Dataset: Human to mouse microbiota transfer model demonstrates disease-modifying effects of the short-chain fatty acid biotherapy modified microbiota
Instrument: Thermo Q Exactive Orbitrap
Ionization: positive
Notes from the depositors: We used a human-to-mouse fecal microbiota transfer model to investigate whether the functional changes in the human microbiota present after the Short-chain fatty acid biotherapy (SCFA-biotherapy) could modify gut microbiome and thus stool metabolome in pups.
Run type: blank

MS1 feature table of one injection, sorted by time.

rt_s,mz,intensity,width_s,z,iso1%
668,228.232,8.6e4,5,-,-
669,449.193,2.1e5,50,-,-
669,392.288,1.5e5,164,-,-
669,131.163,8.4e4,8,-,-
669,253.192,8.3e4,13,-,-
670,1136.741,1.4e5,8,-,-
670,1114.759,1.2e5,8,-,-
670,365.207,1.2e5,32,-,-
670,210.088,1.0e5,47,-,-
670,172.170,1.0e5,29,-,-
670,946.795,9.9e4,9,-,-
670,242.187,9.9e4,64,-,-
670,140.054,9.3e4,12,-,-
671,212.129,3.1e5,12,-,-
671,208.171,1.3e5,38,-,-
671,360.182,1.2e5,32,-,-
671,158.097,1.1e5,34,-,-
671,185.202,1.0e5,26,-,-
671,256.165,1.0e5,6,-,-
671,256.129,9.0e4,5,-,-
672,212.055,2.8e5,3,-,-
672,340.327,1.7e5,11,-,-
672,128.970,1.1e5,19,-,-
673,453.278,1.6e5,27,-,-
673,682.521,9.0e4,15,-,-
673,118.058,2.0e5,13,-,-
673,182.155,1.2e5,5,-,-
673,205.102,9.8e4,15,-,-
673,414.851,9.3e4,7,-,-
673,224.176,8.6e4,7,-,-
674,285.242,1.9e5,39,-,-
674,162.071,1.5e5,13,-,-
675,862.813,1.3e5,33,-,-
675,636.787,1.2e5,46,-,-
675,288.108,1.2e5,110,-,-
675,211.144,9.5e4,11,-,-
676,118.052,2.1e5,13,-,-
676,685.829,1.4e5,24,-,-
676,157.098,1.4e5,103,-,-
676,705.839,1.4e5,18,-,-
676,621.856,1.3e5,30,-,-
676,213.179,1.2e5,9,-,-
676,183.066,1.2e5,54,-,-
676,332.869,1.1e5,10,-,-
676,256.139,1.1e5,25,-,-
676,113.071,1.0e5,47,-,-
676,144.102,9.3e4,21,-,-
677,212.079,3.3e5,20,-,-
677,601.847,1.3e5,14,-,-
677,842.802,1.2e5,24,-,-
677,148.039,9.6e4,18,-,-
677,332.259,8.6e4,7,-,-
678,166.108,2.7e5,21,-,-
678,109.063,1.7e5,16,-,-
678,125.071,9.8e4,27,-,-
679,88.076,2.2e5,20,-,-
679,362.743,1.1e5,23,-,-
679,317.172,1.0e5,30,-,-
679,326.281,1.0e5,8,-,-
679,244.202,8.4e4,16,-,-
680,155.069,2.0e5,17,-,-
681,158.068,2.9e5,15,-,-
681,277.731,1.6e5,79,-,-
681,142.050,1.5e5,86,-,-
681,257.100,1.2e5,43,-,-
681,159.124,1.1e5,52,-,-
681,192.148,9.2e4,6,-,-
682,212.117,4.4e5,250,-,-
682,128.964,1.6e5,24,-,-
682,212.139,1.4e5,8,-,-
682,250.190,9.7e4,31,-,-
683,265.239,1.2e5,9,-,-
683,614.806,1.2e5,25,-,-
683,182.191,1.1e5,50,-,-
683,801.811,9.8e4,10,-,-
683,125.108,9.5e4,7,-,-
683,117.066,8.8e4,22,-,-
683,174.161,8.7e4,8,-,-
684,527.881,1.2e5,15,-,-
684,137.046,1.1e5,17,-,-
685,105.074,1.3e5,194,-,-
685,187.145,1.2e5,12,-,-
685,359.887,1.1e5,18,-,-
686,126.103,1.5e5,64,-,-
686,413.791,1.2e5,17,-,-
686,717.828,1.1e5,17,-,-
686,381.897,1.1e5,12,-,-
686,120.102,9.7e4,8,-,-
686,193.096,8.7e4,28,-,-
687,425.859,1.2e5,14,-,-
687,293.181,1.1e5,19,-,-
687,99.055,9.2e4,8,-,-
688,245.186,3.6e5,71,-,-
688,107.967,2.5e5,17,-,-
688,319.896,2.4e5,14,-,-
688,187.108,1.1e5,32,-,-
688,265.137,9.2e4,12,-,-
688,171.102,8.4e4,19,-,-
689,621.856,9.9e4,8,-,-
689,229.155,9.7e4,13,-,-
689,352.876,8.6e4,10,-,-
689,304.248,8.6e4,10,-,-
689,212.068,2.3e5,52,-,-
689,340.204,1.4e5,31,-,-
689,147.960,1.3e5,17,-,-
690,138.055,4.0e5,15,-,-
690,212.129,3.1e5,11,-,-
690,340.331,1.9e5,17,-,-
690,313.176,1.2e5,49,-,-
690,188.092,9.6e4,24,-,-
691,253.924,2.0e5,15,-,-
691,231.134,1.3e5,34,-,-
691,309.157,1.1e5,8,-,-
691,121.065,1.0e5,32,-,-
691,357.283,9.5e4,46,-,-
691,203.107,9.2e4,17,-,-
691,218.104,9.2e4,28,-,-
691,268.191,8.9e4,22,-,-
692,212.112,3.5e5,45,-,-
692,212.123,2.7e5,29,-,-
692,256.084,1.8e5,21,-,-
692,199.170,1.0e5,19,-,-
692,244.202,1.0e5,26,-,-
692,120.066,9.6e4,54,-,-
693,155.112,2.8e5,14,-,-
693,171.119,1.4e5,24,-,-
693,946.793,1.2e5,11,-,-
693,159.113,1.0e5,7,-,-
694,240.145,2.9e5,85,-,-
694,340.303,2.7e5,51,-,-
694,453.410,1.3e5,15,-,-
694,147.984,1.2e5,17,-,-
694,129.102,1.1e5,21,-,-
694,431.182,1.0e5,49,-,-
694,173.129,1.0e5,31,-,-
694,224.092,1.0e5,17,-,-
694,224.176,8.9e4,11,-,-
695,127.089,2.5e5,15,-,-
695,142.108,1.3e5,14,-,-
695,265.177,1.1e5,70,-,-
695,154.104,9.4e4,6,-,-
696,373.259,1.1e5,9,-,-
696,238.144,1.0e5,10,-,-
696,290.208,1.0e5,51,-,-
696,197.129,9.8e4,51,-,-
696,215.176,9.1e4,11,-,-
696,106.086,8.3e4,19,-,-
697,212.063,3.9e5,9,-,-
697,128.938,1.9e5,6,-,-
697,227.139,1.7e5,14,-,-
697,811.801,1.6e5,10,-,-
697,182.094,1.3e5,20,-,-
697,129.066,1.2e5,61,-,-
697,182.103,1.2e5,58,-,-
697,126.081,1.2e5,18,-,-
697,197.093,1.1e5,32,-,-
698,156.087,1.9e5,13,-,-
698,302.085,1.6e5,19,-,-
698,396.219,1.5e5,18,-,-
698,226.108,1.1e5,26,-,-
698,194.131,1.1e5,15,-,-
698,199.110,9.1e4,13,-,-
698,166.097,9.0e4,7,-,-
698,204.123,8.9e4,9,-,-
698,166.065,8.3e4,12,-,-
699,262.092,3.5e5,22,-,-
699,133.072,2.5e5,15,-,-
699,216.122,2.4e5,15,-,-
699,172.170,1.2e5,11,-,-
699,990.757,1.1e5,12,-,-
699,221.130,9.7e4,14,-,-
700,211.120,2.2e5,71,-,-
700,332.869,1.0e5,9,-,-
700,188.942,9.0e4,11,-,-
701,196.132,2.1e5,14,-,-
701,614.807,1.3e5,12,-,-
701,352.754,1.2e5,10,-,-
701,185.129,1.2e5,12,-,-
701,393.312,9.1e4,13,-,-
701,90.055,9.1e4,8,-,-
702,212.079,3.0e5,10,-,-
702,185.202,9.7e4,13,-,-
702,682.520,9.4e4,22,-,-
702,120.102,8.9e4,14,-,-
703,262.144,1.2e5,90,-,-
703,360.183,1.2e5,32,-,-
703,175.079,1.1e5,9,-,-
703,152.071,1.1e5,13,-,-
703,1063.749,1.1e5,17,-,-
703,113.071,1.0e5,39,-,-
703,256.139,1.4e5,18,-,-
703,117.066,1.2e5,12,-,-
703,183.102,1.2e5,7,-,-
703,343.154,1.1e5,14,-,-
703,118.050,1.0e5,16,-,-
703,112.112,8.8e4,19,-,-
704,937.774,1.2e5,9,-,-
704,125.071,9.3e4,19,-,-
704,211.144,9.3e4,7,-,-
704,226.181,9.1e4,29,-,-
